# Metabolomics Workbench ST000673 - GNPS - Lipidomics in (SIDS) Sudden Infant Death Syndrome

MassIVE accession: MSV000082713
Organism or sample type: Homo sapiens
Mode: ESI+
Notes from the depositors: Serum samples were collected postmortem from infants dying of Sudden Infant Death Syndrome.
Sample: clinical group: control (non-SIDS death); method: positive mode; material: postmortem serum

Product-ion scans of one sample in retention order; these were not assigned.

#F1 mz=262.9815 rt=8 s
- [83.0001,6]
- [97.0660,5]
- [101.0107,28]
- [104.9932,70]
- [132.1385,6]
- [143.0198,41]
- [143.0475,10]
- [161.0676,5]
- [162.0055,14]
- [179.0635,18]
- [180.9779,32]
- [203.0363,8]
- [203.0763,12]
- [203.1219,15]
- [221.0989,20]
- [229.0844,6]
- [246.1355,15]
- [262.9802,100]

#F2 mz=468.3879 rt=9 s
- [88.1144,2]
- [89.0612,8]
- [133.0867,10]
- [177.1092,6]
- [239.1537,3]
- [283.1739,67]
- [415.3118,2]
- [433.4043,3]
- [451.3591,22]
- [451.3826,1]
- [451.4445,2]
- [466.8866,2]
- [468.3858,100]

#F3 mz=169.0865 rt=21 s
- [55.0200,15]
- [55.0557,5]
- [67.0541,18]
- [77.0377,14]
- [79.0521,29]
- [81.0687,14]
- [83.0473,5]
- [95.0826,34]
- [97.0616,29]
- [105.0676,13]
- [113.0569,14]
- [123.0765,100]
- [125.0553,73]
- [133.0603,7]
- [141.0343,5]
- [141.0855,5]
- [151.0708,37]
- [152.0041,4]

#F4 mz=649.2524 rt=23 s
- [231.1093,2]
- [255.1132,2]
- [299.1373,27]
- [301.1191,5]
- [319.1268,2]
- [427.1526,3]
- [429.1611,4]
- [445.1575,2]
- [513.2093,6]
- [531.2182,4]
- [551.3397,2]
- [589.2972,2]
- [614.3543,4]
- [631.2308,6]
- [632.2416,4]
- [632.3693,3]
- [632.4247,2]
- [649.2459,100]

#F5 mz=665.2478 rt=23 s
- [315.0984,11]
- [315.1325,28]
- [333.1072,11]
- [425.1299,4]
- [443.1414,19]
- [461.1497,6]
- [511.1960,6]
- [528.1968,4]
- [529.2037,22]
- [530.1906,5]
- [547.2150,5]
- [567.3088,8]
- [587.2106,15]
- [605.2318,19]
- [629.2181,12]
- [647.2309,32]
- [648.2361,8]
- [665.2420,100]

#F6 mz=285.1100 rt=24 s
- [69.0713,2]
- [104.9922,2]
- [120.9667,24]
- [186.9946,2]
- [187.1213,3]
- [198.0912,6]
- [199.0863,5]
- [199.1313,3]
- [200.0934,4]
- [202.9683,50]
- [215.1171,5]
- [225.0327,4]
- [226.0847,6]
- [227.0820,2]
- [228.0882,17]
- [242.1055,2]
- [243.1113,37]
- [285.1124,100]

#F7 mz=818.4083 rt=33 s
- [119.0857,11]
- [135.0803,3]
- [267.1229,2]
- [281.1380,6]
- [387.1795,29]
- [404.2064,15]
- [415.2106,100]
- [432.2374,45]
- [818.4080,23]

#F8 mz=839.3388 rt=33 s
- [425.1353,28]
- [453.1662,100]
- [839.3383,14]

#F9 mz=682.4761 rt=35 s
- [119.0866,7]
- [159.1410,2]
- [191.1268,3]
- [205.1473,2]
- [251.1882,3]
- [268.1480,7]
- [268.1902,7]
- [268.2256,2]
- [295.1255,2]
- [415.2116,40]
- [432.2381,22]
- [437.1839,5]
- [438.1942,7]
- [453.1682,2]
- [647.2344,2]
- [665.2311,3]
- [673.9687,5]
- [682.4795,100]

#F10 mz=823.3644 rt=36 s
- [409.1617,24]
- [437.1924,100]
- [823.3596,24]

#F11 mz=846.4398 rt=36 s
- [119.0856,13]
- [135.0806,6]
- [281.1380,14]
- [295.1177,5]
- [397.2012,4]
- [415.2093,100]
- [432.2360,47]
- [846.4363,16]

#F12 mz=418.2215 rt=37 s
- [88.1119,2]
- [115.0404,2]
- [118.0711,2]
- [119.0455,2]
- [119.0864,36]
- [120.0891,35]
- [121.0915,10]
- [133.0691,3]
- [135.0817,4]
- [136.0820,2]
- [201.1135,7]
- [267.1230,3]
- [287.1864,5]
- [383.2488,4]
- [383.2797,2]
- [401.2162,69]
- [401.2813,2]
- [418.2209,100]

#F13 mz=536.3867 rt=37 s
- [59.0538,2]
- [89.0613,4]
- [101.0969,2]
- [133.0842,3]
- [145.1226,2]
- [147.1019,2]
- [159.1365,4]
- [189.1486,2]
- [203.1608,2]
- [238.1571,2]
- [453.1669,7]
- [454.1657,17]
- [501.3217,4]
- [518.3207,6]
- [519.2155,2]
- [519.3724,2]
- [527.8760,19]
- [536.3867,100]

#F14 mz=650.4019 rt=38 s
- [119.0868,4]
- [203.1427,2]
- [219.1741,55]
- [236.1361,1]
- [236.1699,1]
- [236.2002,1]
- [281.1389,1]
- [415.2108,17]
- [432.2267,2]
- [437.1991,3]
- [515.3544,1]
- [633.4136,2]
- [650.4022,100]

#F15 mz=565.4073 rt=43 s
- [59.0531,3]
- [89.0597,3]
- [103.0766,2]
- [133.0872,2]
- [151.1200,2]
- [159.1409,3]
- [189.1468,3]
- [217.1754,2]
- [278.7086,2]
- [343.7573,2]
- [530.3393,2]
- [530.3689,6]
- [531.1607,2]
- [547.3531,3]
- [548.3591,2]
- [556.8939,16]
- [557.3826,4]
- [565.4077,100]

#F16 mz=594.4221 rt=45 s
- [88.1147,6]
- [102.1272,2]
- [159.1393,5]
- [179.1205,2]
- [191.1337,3]
- [303.2321,4]
- [415.2092,4]
- [437.1897,3]
- [538.2701,5]
- [559.3833,12]
- [577.1187,12]
- [577.1500,3]
- [577.2110,4]
- [577.4016,2]
- [585.9165,12]
- [585.9404,3]
- [586.4111,3]
- [594.4268,100]

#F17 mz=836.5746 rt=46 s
- [405.1457,6]
- [415.2085,4]
- [420.2122,2]
- [421.2175,75]
- [422.1806,2]
- [422.2222,68]
- [432.2396,3]
- [437.1956,2]
- [438.1934,2]
- [836.5759,100]

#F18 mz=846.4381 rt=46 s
- [119.0860,12]
- [135.0809,4]
- [281.1392,11]
- [295.1185,3]
- [397.2021,3]
- [415.2107,100]
- [432.2383,31]
- [846.4413,12]

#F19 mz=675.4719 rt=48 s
- [59.0520,3]
- [89.0617,3]
- [101.0977,3]
- [133.0886,4]
- [145.1245,3]
- [159.1371,5]
- [189.1497,2]
- [191.1238,2]
- [203.1654,3]
- [415.2164,3]
- [437.1960,11]
- [557.1578,5]
- [614.1804,11]
- [615.1791,100]
- [616.1716,36]
- [617.1810,12]
- [658.4805,12]
- [666.9599,9]

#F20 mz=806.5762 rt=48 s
- [133.0872,1]
- [159.1372,1]
- [173.1513,1]
- [203.1660,1]
- [391.1751,1]
- [392.1822,2]
- [392.2727,1]
- [437.1929,16]
- [438.1957,20]
- [789.5554,3]
- [806.5792,100]

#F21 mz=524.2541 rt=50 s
- [331.1296,10]
- [377.0911,5]
- [387.1922,8]
- [395.0995,15]
- [433.1526,8]
- [451.1639,100]
- [507.2281,7]
- [524.2572,16]

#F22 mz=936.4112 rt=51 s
- [415.2088,3]
- [614.1820,2]
- [616.1750,100]
- [638.1586,3]
- [936.4072,27]

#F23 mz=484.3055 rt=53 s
- [59.0521,2]
- [88.0793,2]
- [88.1140,26]
- [100.1128,7]
- [133.0643,2]
- [149.1326,1]
- [159.1407,2]
- [173.1531,3]
- [217.1822,2]
- [273.2555,3]
- [389.3369,4]
- [395.3330,2]
- [403.3561,10]
- [413.3388,14]
- [431.3492,21]
- [449.3622,21]
- [467.3645,35]
- [484.3052,100]

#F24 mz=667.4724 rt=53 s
- [89.0606,2]
- [115.1120,2]
- [133.0851,2]
- [145.1207,3]
- [147.1052,2]
- [159.1374,3]
- [177.1101,2]
- [191.1272,2]
- [279.1844,2]
- [293.1932,2]
- [437.1880,5]
- [437.2030,2]
- [438.1906,2]
- [605.2393,3]
- [614.1809,5]
- [658.9614,5]
- [659.4523,3]
- [667.4745,100]

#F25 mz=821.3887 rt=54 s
- [407.1808,91]
- [437.1915,100]
- [453.1665,3]
- [821.3799,54]

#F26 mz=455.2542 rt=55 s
- [59.0636,22]
- [119.0856,1]
- [372.9396,1]
- [395.2040,1]
- [402.3064,1]
- [414.2725,1]
- [420.3132,2]
- [437.3348,1]
- [438.2293,1]
- [455.2534,100]

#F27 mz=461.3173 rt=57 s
- [119.0855,15]
- [120.0863,8]
- [133.0651,3]
- [135.0798,6]
- [136.0836,5]
- [239.1626,3]
- [245.1492,4]
- [257.1768,4]
- [258.1779,5]
- [281.1396,3]
- [309.1761,4]
- [310.1707,4]
- [390.3415,5]
- [415.2060,2]
- [416.2102,29]
- [426.2387,10]
- [444.2660,100]
- [461.3235,52]

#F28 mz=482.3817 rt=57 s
- [100.1123,4]
- [279.2296,16]
- [291.2289,4]
- [297.2152,3]
- [305.2573,4]
- [315.2286,10]
- [331.2637,6]
- [383.3265,3]
- [387.3266,10]
- [393.3140,8]
- [401.3420,17]
- [405.3315,5]
- [411.3222,21]
- [419.3544,10]
- [429.3370,63]
- [447.3453,100]
- [465.3538,81]
- [482.3798,39]

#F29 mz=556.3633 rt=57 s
- [100.1134,6]
- [119.0859,4]
- [133.0872,2]
- [161.1338,5]
- [261.1115,3]
- [263.1279,3]
- [327.1966,2]
- [347.2968,1]
- [371.2260,6]
- [439.2485,3]
- [457.2579,9]
- [485.3995,1]
- [503.3955,2]
- [521.3563,2]
- [521.4211,14]
- [539.2817,2]
- [539.4189,3]
- [556.3614,100]

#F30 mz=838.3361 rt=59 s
- [423.2720,2]
- [521.1388,4]
- [594.1590,14]
- [614.1750,2]
- [616.1744,10]
- [617.1747,2]
- [638.1560,100]
- [656.1607,10]
- [734.2371,2]
- [776.2348,2]
- [838.3290,90]

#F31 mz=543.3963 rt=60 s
- [59.0526,3]
- [133.0855,2]
- [159.1378,4]
- [184.0704,9]
- [185.0785,3]
- [230.2472,8]
- [231.2504,6]
- [456.2896,5]
- [470.1241,2]
- [483.3043,2]
- [525.2889,2]
- [525.3190,4]
- [526.1577,2]
- [526.1864,3]
- [526.3884,3]
- [526.4077,3]
- [534.8839,11]
- [543.3932,100]

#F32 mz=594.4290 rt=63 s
- [59.0537,2]
- [89.0636,2]
- [103.0756,2]
- [133.0849,2]
- [145.1217,2]
- [147.1004,3]
- [159.1388,4]
- [191.1256,2]
- [203.1665,2]
- [279.1559,3]
- [281.2495,5]
- [299.2569,6]
- [316.2856,2]
- [576.3637,2]
- [577.2703,6]
- [577.2910,3]
- [585.9189,13]
- [594.4304,100]

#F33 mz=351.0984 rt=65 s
- [127.0888,6]
- [193.0647,12]
- [197.1274,5]
- [244.9391,2]
- [268.1687,2]
- [277.0782,4]
- [291.1578,4]
- [319.2274,38]
- [333.2716,13]
- [334.2617,3]
- [351.1028,100]

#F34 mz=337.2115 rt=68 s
- [59.0634,100]
- [133.0642,6]
- [159.1164,4]
- [187.1152,4]
- [197.1401,2]
- [281.1650,3]
- [319.2704,2]
- [337.2148,68]

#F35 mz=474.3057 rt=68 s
- [171.0999,4]
- [257.1729,12]
- [343.2482,3]
- [457.2774,100]
- [474.3018,34]

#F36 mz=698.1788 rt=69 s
- [498.1448,2]
- [521.1376,13]
- [594.1680,19]
- [638.1554,100]
- [656.1666,8]
- [698.1770,49]

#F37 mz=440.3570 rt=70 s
- [88.1145,2]
- [89.0616,4]
- [100.1107,5]
- [133.0846,5]
- [153.0912,3]
- [177.0906,3]
- [177.1109,3]
- [185.1933,2]
- [195.1261,4]
- [229.2197,4]
- [239.1537,4]
- [283.1740,14]
- [339.2193,10]
- [387.3051,7]
- [423.2388,9]
- [423.3315,68]
- [423.3873,3]
- [440.3541,100]

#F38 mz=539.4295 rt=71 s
- [223.1641,7]
- [261.1024,12]
- [261.1084,7]
- [278.2218,8]
- [343.2674,8]
- [374.3022,6]
- [405.3696,6]
- [457.4034,7]
- [467.3869,8]
- [468.3927,6]
- [479.3236,8]
- [486.3890,18]
- [503.3811,7]
- [503.4154,28]
- [504.4094,68]
- [521.4140,100]
- [522.4166,14]
- [539.4274,57]

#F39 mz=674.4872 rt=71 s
- [503.2955,2]
- [555.1761,3]
- [614.1776,100]
- [616.1737,23]
- [674.4840,47]

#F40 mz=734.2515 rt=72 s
- [594.1699,5]
- [616.1735,100]
- [617.1795,3]
- [638.1547,23]
- [656.1626,2]
- [674.2250,17]
- [734.2502,8]

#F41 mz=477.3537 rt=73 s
- [115.1088,2]
- [173.1506,3]
- [175.1111,2]
- [326.1227,10]
- [336.2646,2]
- [420.0919,1]
- [436.1196,5]
- [436.1351,2]
- [441.3307,1]
- [441.3709,2]
- [442.2980,2]
- [450.2011,2]
- [459.3683,6]
- [460.1849,3]
- [460.2660,2]
- [460.2911,3]
- [468.8454,4]
- [477.3541,100]

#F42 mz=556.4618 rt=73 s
- [100.1106,2]
- [133.0878,4]
- [177.1131,3]
- [223.1694,3]
- [263.2372,3]
- [279.2308,3]
- [343.2575,3]
- [361.2760,4]
- [371.2296,9]
- [375.3653,4]
- [379.2872,3]
- [391.3555,6]
- [457.4020,4]
- [467.3873,8]
- [485.3974,10]
- [503.4105,28]
- [521.4200,100]
- [539.4294,43]

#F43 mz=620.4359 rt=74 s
- [257.1774,3]
- [271.1886,5]
- [315.2173,7]
- [329.2318,6]
- [343.2476,3]
- [357.2635,5]
- [441.2867,4]
- [499.3214,11]
- [521.3279,2]
- [523.4196,3]
- [527.3558,17]
- [540.4546,4]
- [558.2924,6]
- [560.3563,3]
- [585.3991,100]
- [602.4100,3]
- [603.4077,6]
- [620.4344,55]

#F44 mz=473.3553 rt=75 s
- [59.0633,100]
- [105.0696,3]
- [119.0860,17]
- [120.0876,10]
- [133.0595,4]
- [392.3536,12]
- [396.3493,13]
- [402.3519,12]
- [419.3787,3]
- [420.3567,10]
- [420.3822,3]
- [437.3402,3]
- [438.2393,4]
- [438.3386,7]
- [438.3677,11]
- [455.3562,8]
- [456.2472,69]
- [456.3743,19]

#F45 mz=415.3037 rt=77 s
- [59.0657,3]
- [105.0761,3]
- [117.0702,4]
- [119.0855,100]
- [120.0915,8]
- [133.0654,13]
- [134.0691,3]
- [135.0791,12]
- [145.1093,4]
- [227.2019,7]
- [257.1721,12]
- [264.1334,9]
- [281.1311,3]
- [362.3001,4]
- [380.3363,3]
- [397.2968,19]
- [398.2040,44]
- [398.2599,4]

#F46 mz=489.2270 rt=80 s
- [59.0634,21]
- [59.0743,3]
- [119.0863,6]
- [120.0903,4]
- [135.0773,4]
- [136.0832,2]
- [172.0989,2]
- [249.1184,2]
- [254.1814,2]
- [258.1772,5]
- [392.3445,5]
- [409.3685,2]
- [415.2029,3]
- [416.2195,18]
- [436.2679,3]
- [472.2946,100]
- [472.4070,4]
- [489.2279,86]

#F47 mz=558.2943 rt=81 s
- [88.1130,1]
- [104.1084,4]
- [191.1268,1]
- [319.1930,2]
- [337.2694,1]
- [345.2663,1]
- [347.2980,1]
- [459.4218,1]
- [469.3940,1]
- [487.4077,1]
- [499.2196,21]
- [502.2547,2]
- [505.4179,3]
- [522.4182,1]
- [523.4227,11]
- [541.4382,7]
- [549.9034,1]
- [558.2910,100]

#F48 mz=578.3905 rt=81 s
- [104.1081,3]
- [184.0740,11]
- [451.1645,6]
- [502.3286,5]
- [520.3378,100]
- [561.2746,5]
- [578.3871,22]

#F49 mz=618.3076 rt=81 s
- [104.1073,3]
- [319.1935,6]
- [443.1839,3]
- [455.1874,4]
- [499.2159,2]
- [500.1583,4]
- [502.2550,5]
- [502.2703,3]
- [514.3477,2]
- [545.1562,4]
- [557.1660,2]
- [558.1642,6]
- [558.2850,21]
- [559.1665,36]
- [559.2238,2]
- [600.4160,5]
- [618.3046,100]

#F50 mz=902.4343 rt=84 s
- [520.3372,3]
- [542.3195,2]
- [616.1742,100]
- [674.2266,27]
- [902.4341,16]

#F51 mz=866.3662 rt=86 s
- [521.1385,7]
- [594.1671,14]
- [638.1564,96]
- [656.1661,9]
- [866.3635,100]

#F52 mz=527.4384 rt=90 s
- [59.0634,25]
- [113.0956,1]
- [367.1934,1]
- [386.2762,2]
- [467.2637,1]
- [467.2850,1]
- [468.2760,4]
- [469.3228,1]
- [483.1681,3]
- [484.2432,1]
- [486.2924,2]
- [491.3109,3]
- [492.4003,1]
- [507.3333,1]
- [509.2833,1]
- [510.3850,2]
- [525.7531,1]
- [527.4389,100]

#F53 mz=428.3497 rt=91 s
- [88.1138,5]
- [100.1125,6]
- [187.0743,51]
- [243.1383,30]
- [257.1729,3]
- [267.1602,12]
- [299.1992,26]
- [327.1814,4]
- [355.2639,14]
- [361.2810,3]
- [367.1949,12]
- [368.1968,100]
- [369.2025,2]
- [375.3177,7]
- [393.3510,3]
- [411.2833,3]
- [411.3108,4]
- [428.3519,29]

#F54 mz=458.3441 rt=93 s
- [89.0634,3]
- [121.0662,4]
- [133.0873,3]
- [165.0905,8]
- [177.1090,3]
- [199.1655,2]
- [207.1789,2]
- [209.1201,4]
- [247.2077,4]
- [278.1987,3]
- [291.2304,7]
- [315.1788,28]
- [361.3340,2]
- [387.3407,2]
- [423.3588,2]
- [441.2207,2]
- [441.3206,70]
- [458.3439,100]

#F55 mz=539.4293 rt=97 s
- [245.2263,5]
- [249.1685,5]
- [279.2341,8]
- [299.1874,6]
- [319.2261,7]
- [347.2903,5]
- [375.3566,5]
- [391.3528,21]
- [392.3665,9]
- [467.3861,17]
- [468.3940,6]
- [485.4085,7]
- [486.4069,15]
- [503.4054,44]
- [504.4119,64]
- [521.4194,100]
- [522.4236,45]
- [539.4307,79]

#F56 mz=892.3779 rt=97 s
- [521.1382,6]
- [594.1685,12]
- [638.1555,85]
- [656.1644,8]
- [892.3809,100]

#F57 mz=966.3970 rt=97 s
- [459.2459,2]
- [496.3376,1]
- [518.3189,19]
- [519.3265,7]
- [520.3272,4]
- [521.1349,3]
- [544.3351,2]
- [594.1636,8]
- [638.1547,55]
- [656.1635,5]
- [966.3929,100]

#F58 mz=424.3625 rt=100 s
- [89.0609,15]
- [133.0858,23]
- [151.0965,2]
- [155.0103,3]
- [177.1112,7]
- [195.1239,3]
- [239.1488,100]
- [407.2545,7]
- [407.3352,48]
- [424.3600,100]

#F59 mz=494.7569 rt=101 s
- [88.1131,41]
- [147.0256,8]
- [165.0278,17]
- [183.0430,14]
- [184.0615,6]
- [229.0016,58]
- [230.0138,14]
- [251.0559,14]
- [431.1856,42]
- [435.1701,80]
- [436.1760,46]
- [440.3609,36]
- [459.3421,10]
- [477.2120,100]
- [477.2383,10]
- [478.2059,10]
- [478.2168,19]
- [478.3317,20]

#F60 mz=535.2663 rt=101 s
- [59.0629,10]
- [104.1076,1]
- [221.1504,1]
- [222.1544,1]
- [255.1571,8]
- [283.1819,1]
- [329.1003,1]
- [435.1635,2]
- [475.2986,2]
- [476.2008,1]
- [476.2235,2]
- [477.2065,1]
- [482.3778,1]
- [500.3805,2]
- [518.3965,2]
- [535.2697,100]

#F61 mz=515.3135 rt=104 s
- [104.1054,11]
- [235.1275,3]
- [250.9890,4]
- [281.2496,5]
- [301.2173,3]
- [313.2784,6]
- [329.2101,5]
- [343.1945,4]
- [419.1939,5]
- [444.3954,3]
- [458.1522,4]
- [459.1487,29]
- [462.4070,13]
- [478.2668,6]
- [478.3273,15]
- [480.4165,3]
- [498.4036,6]
- [515.3139,100]

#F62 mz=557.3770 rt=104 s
- [59.0631,3]
- [177.1118,4]
- [219.1773,4]
- [241.1790,3]
- [279.2275,4]
- [280.2315,5]
- [335.2242,5]
- [371.2232,6]
- [372.2292,10]
- [376.3655,4]
- [416.2902,4]
- [457.1594,3]
- [499.1985,4]
- [504.4018,11]
- [522.4223,26]
- [539.4170,5]
- [540.4241,20]
- [557.3756,100]

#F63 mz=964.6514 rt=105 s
- [459.2457,5]
- [496.3396,2]
- [518.3210,100]
- [544.3319,22]
- [616.1504,3]
- [660.1390,19]
- [660.2789,2]
- [678.1408,4]
- [964.6562,44]

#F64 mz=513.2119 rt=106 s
- [250.9855,9]
- [457.1508,100]
- [478.3940,2]
- [496.4063,5]
- [513.2136,46]

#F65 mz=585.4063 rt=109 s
- [287.1584,2]
- [299.1405,1]
- [305.1609,1]
- [305.2068,1]
- [361.2316,40]
- [497.3155,1]
- [532.4491,3]
- [550.4536,4]
- [567.3998,9]
- [568.4614,3]
- [585.4062,100]

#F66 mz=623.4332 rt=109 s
- [184.0710,2]
- [343.1940,100]
- [522.3534,8]
- [623.4260,55]

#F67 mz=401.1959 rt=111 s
- [85.0290,4]
- [135.0724,1]
- [238.0393,1]
- [272.1603,2]
- [300.1694,1]
- [319.1976,27]
- [341.0883,2]
- [341.1832,4]
- [341.2630,1]
- [342.2689,4]
- [343.2070,1]
- [360.2239,1]
- [384.2874,3]
- [384.3332,1]
- [401.1972,100]

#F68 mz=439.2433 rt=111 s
- [135.0814,2]
- [319.1941,100]
- [320.1960,3]
- [379.2158,19]
- [439.2454,23]

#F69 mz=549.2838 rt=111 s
- [59.0637,8]
- [119.0846,4]
- [120.0907,1]
- [133.0624,2]
- [184.0724,14]
- [185.0765,6]
- [263.1219,1]
- [398.1998,1]
- [412.1701,1]
- [435.1703,3]
- [437.1938,14]
- [490.2436,1]
- [505.3492,1]
- [514.3411,1]
- [531.3518,1]
- [532.2436,1]
- [532.2731,17]
- [549.2821,100]

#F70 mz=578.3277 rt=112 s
- [88.1134,22]
- [229.0051,2]
- [298.2747,9]
- [393.0871,3]
- [435.1693,10]
- [449.1452,7]
- [457.2072,6]
- [491.2169,2]
- [491.2378,2]
- [518.2584,7]
- [518.3165,3]
- [519.2827,3]
- [520.3288,3]
- [520.3489,4]
- [561.2761,5]
- [561.4088,3]
- [561.4300,2]
- [578.3357,100]

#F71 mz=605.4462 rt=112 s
- [325.2116,100]
- [605.4390,35]

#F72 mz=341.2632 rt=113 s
- [59.0633,1]
- [81.0706,1]
- [91.0563,1]
- [133.1030,1]
- [151.1469,1]
- [155.0904,1]
- [183.1292,1]
- [265.0576,2]
- [281.1737,1]
- [285.1788,4]
- [300.2071,1]
- [323.3044,2]
- [324.1009,1]
- [324.1860,1]
- [324.2940,1]
- [341.2656,100]

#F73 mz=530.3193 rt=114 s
- [171.1015,5]
- [239.1635,3]
- [257.1753,6]
- [409.2576,2]
- [427.2686,12]
- [513.3408,100]

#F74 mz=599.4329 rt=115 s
- [59.0633,5]
- [163.1066,2]
- [184.0727,4]
- [219.1721,9]
- [319.1928,100]
- [364.1917,3]
- [470.2286,5]
- [512.3594,2]
- [526.2944,5]
